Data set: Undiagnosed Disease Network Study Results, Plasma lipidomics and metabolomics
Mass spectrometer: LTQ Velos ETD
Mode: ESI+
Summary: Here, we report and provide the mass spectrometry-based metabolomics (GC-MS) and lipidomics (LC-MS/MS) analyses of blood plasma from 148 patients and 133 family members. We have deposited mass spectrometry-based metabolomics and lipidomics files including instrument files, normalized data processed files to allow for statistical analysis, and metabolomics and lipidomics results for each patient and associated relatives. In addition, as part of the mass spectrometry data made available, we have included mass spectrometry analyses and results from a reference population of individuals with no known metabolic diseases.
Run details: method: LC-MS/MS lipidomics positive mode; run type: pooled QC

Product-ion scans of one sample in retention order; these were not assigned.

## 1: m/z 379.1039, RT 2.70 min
265.118 6.9
272.198 4.7
279.237 3.4
291.216 5.7
297.131 10.2
319.207 10.2
321.004 100.0
336.111 5.2
347.038 8.9
351.307 3.1
361.231 28.5
362.050 5.8

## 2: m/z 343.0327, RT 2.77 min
122.984 39.2
137.028 18.7
181.140 18.5
183.062 35.3
195.011 12.7
197.017 42.2
237.041 14.1
243.175 15.3
255.026 100.0
260.886 38.2
269.088 24.6
282.952 21.4
311.129 12.4
325.155 45.4

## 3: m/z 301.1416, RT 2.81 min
123.053 13.3
139.065 15.7
171.021 14.0
197.176 28.5
205.217 16.3
213.027 33.0
219.052 42.2
240.271 68.7
241.124 20.5
245.258 13.1
255.263 40.2
256.988 14.4
283.230 100.0
284.112 62.4

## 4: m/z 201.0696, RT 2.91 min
96.958 12.7
102.045 14.6
103.129 3.6
122.982 45.5
123.998 9.1
141.983 4.1
151.101 13.5
158.977 5.8
159.955 72.7
164.954 33.2
168.976 30.7
182.176 73.0
183.117 100.0
184.082 10.6

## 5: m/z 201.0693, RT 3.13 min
110.898 17.2
114.011 31.8
119.012 17.3
123.161 14.3
130.916 50.8
132.022 90.5
141.120 35.0
142.095 19.2
145.113 45.8
159.898 80.4
165.053 21.7
169.058 17.7
173.180 100.0
183.165 73.3

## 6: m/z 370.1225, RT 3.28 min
155.958 8.2
161.035 7.4
243.221 6.2
257.212 8.3
283.060 11.0
294.045 10.1
310.200 6.7
311.138 6.6
312.029 5.2
322.092 100.0
323.160 7.7
338.069 30.4
352.122 24.9
353.201 13.3

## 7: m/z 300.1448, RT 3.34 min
99.075 9.9
112.991 4.3
192.096 3.9
194.063 4.0
226.107 4.1
241.012 26.2
252.140 4.2
254.153 6.9
255.088 4.8
259.021 5.3
265.273 5.5
268.216 11.8
282.144 33.8
283.079 100.0

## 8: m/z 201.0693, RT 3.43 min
82.016 10.5
115.047 5.9
140.905 23.9
155.062 19.4
158.919 14.2
159.941 100.0
169.153 30.9
177.941 25.4
182.134 47.6
183.137 62.8
184.119 8.2

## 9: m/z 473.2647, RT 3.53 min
122.956 30.1
193.008 22.6
253.026 24.3
266.971 17.9
313.171 39.4
415.276 37.3
417.278 27.8
427.157 35.4
437.344 37.7
438.269 24.8
439.194 20.4
441.162 19.0
455.224 100.0
456.185 50.6

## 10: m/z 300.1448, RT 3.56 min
86.064 39.2
97.037 10.3
111.095 7.7
168.040 17.9
212.154 10.9
227.975 17.5
241.092 19.4
254.167 19.1
258.286 7.5
258.998 7.6
267.207 7.7
270.873 8.1
282.341 100.0
283.134 99.0

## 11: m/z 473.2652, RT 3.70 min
267.096 22.8
329.237 26.8
343.103 31.2
383.263 29.4
385.119 40.7
399.154 34.0
408.815 24.8
413.205 23.7
415.430 36.5
427.413 33.7
437.460 57.9
441.227 28.4
454.383 27.8
455.229 100.0

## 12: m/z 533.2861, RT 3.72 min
311.103 10.5
343.119 7.5
403.270 11.1
435.109 8.8
443.206 19.2
469.268 64.9
473.084 12.5
474.130 8.8
475.191 8.4
501.260 100.0
515.271 51.0
516.286 29.6
524.884 40.2
526.637 9.0

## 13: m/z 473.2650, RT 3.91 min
193.084 14.9
198.965 15.5
208.936 21.2
296.916 14.9
305.258 17.0
343.156 34.0
385.162 29.6
415.171 26.0
417.257 16.9
437.239 40.8
441.034 15.6
454.306 26.8
455.295 100.0
456.252 34.1

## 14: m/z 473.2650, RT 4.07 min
175.174 24.1
197.195 22.2
258.293 12.3
261.330 30.6
329.323 13.8
332.388 32.3
341.206 18.5
343.080 15.4
355.292 20.4
388.146 12.8
413.394 23.6
415.263 44.5
427.341 26.7
455.372 100.0

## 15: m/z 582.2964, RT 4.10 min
195.042 37.5
313.120 5.3
369.182 16.0
439.128 75.0
495.191 100.0

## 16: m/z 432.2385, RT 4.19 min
378.274 6.0
396.263 34.4
397.231 3.1
413.324 3.3
414.193 31.4
415.141 100.0

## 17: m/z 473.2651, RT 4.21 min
197.096 9.3
237.294 10.9
249.064 7.7
327.332 13.2
349.285 7.0
357.214 26.0
366.371 11.5
385.312 13.5
415.246 20.6
417.354 10.3
437.373 8.0
455.281 100.0
456.366 10.3
464.925 7.4

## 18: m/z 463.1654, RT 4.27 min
275.008 21.1
351.040 31.5
407.102 100.0
463.165 29.3

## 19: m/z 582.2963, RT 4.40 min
165.031 3.6
195.042 36.2
313.120 3.9
369.183 13.0
439.129 77.9
495.191 100.0

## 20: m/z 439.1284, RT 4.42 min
164.930 3.2
194.944 64.5
283.109 8.1
313.043 100.0
382.937 33.6

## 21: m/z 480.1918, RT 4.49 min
179.047 29.3
180.042 8.6
275.009 5.7
351.040 16.6
407.102 100.0
423.133 4.5
424.133 5.6
463.165 95.4
480.197 5.2

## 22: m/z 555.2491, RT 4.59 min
384.772 6.3
434.353 3.3
454.314 4.9
495.251 36.3
496.113 100.0
497.120 74.9
537.347 3.8

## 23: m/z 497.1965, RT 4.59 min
181.026 20.7
195.042 67.6
196.046 31.0
197.046 23.5
313.120 14.3
314.124 27.3
315.126 17.2
369.183 18.7
370.186 44.8
371.189 50.0
439.128 10.8
440.132 69.7
441.134 100.0
497.197 83.5

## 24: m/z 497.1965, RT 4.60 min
194.964 3.8
370.133 8.3
371.102 3.7
439.135 22.4
440.084 100.0
441.018 57.1

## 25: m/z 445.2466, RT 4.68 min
223.168 3.2
333.070 11.1
340.974 5.6
357.080 6.2
382.024 3.7
385.228 3.5
387.184 6.7
409.057 4.5
417.395 3.8
426.436 5.5
427.182 29.3
428.045 7.1
428.959 100.0
436.716 6.3

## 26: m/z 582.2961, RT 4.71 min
165.031 3.5
195.042 38.0
313.119 5.0
369.182 18.5
439.129 75.4
495.191 100.0

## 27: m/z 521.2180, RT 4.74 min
264.300 31.9
282.321 5.1
299.189 7.7
417.207 5.4
433.273 8.4
447.210 6.4
460.967 17.5
462.658 5.5
463.269 10.0
489.312 6.3
502.453 89.9
503.341 100.0
504.314 41.6
512.832 8.2

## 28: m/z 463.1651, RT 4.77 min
188.964 3.6
244.980 4.7
253.010 6.2
274.925 30.6
350.965 12.7
407.011 100.0
445.287 5.3

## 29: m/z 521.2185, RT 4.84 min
139.112 41.3
159.065 20.7
211.092 22.8
237.073 21.7
264.268 100.0
265.185 20.8
271.335 18.9
374.265 22.4
406.359 23.6
493.789 24.5
502.499 95.1
503.499 39.4
508.982 24.2

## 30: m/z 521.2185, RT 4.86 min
168.944 8.6
264.293 22.5
280.184 8.8
317.140 6.9
347.269 20.6
411.464 7.3
445.190 8.2
458.229 6.8
461.332 8.6
463.107 16.1
485.339 11.8
502.438 100.0
503.428 81.8
504.270 35.5
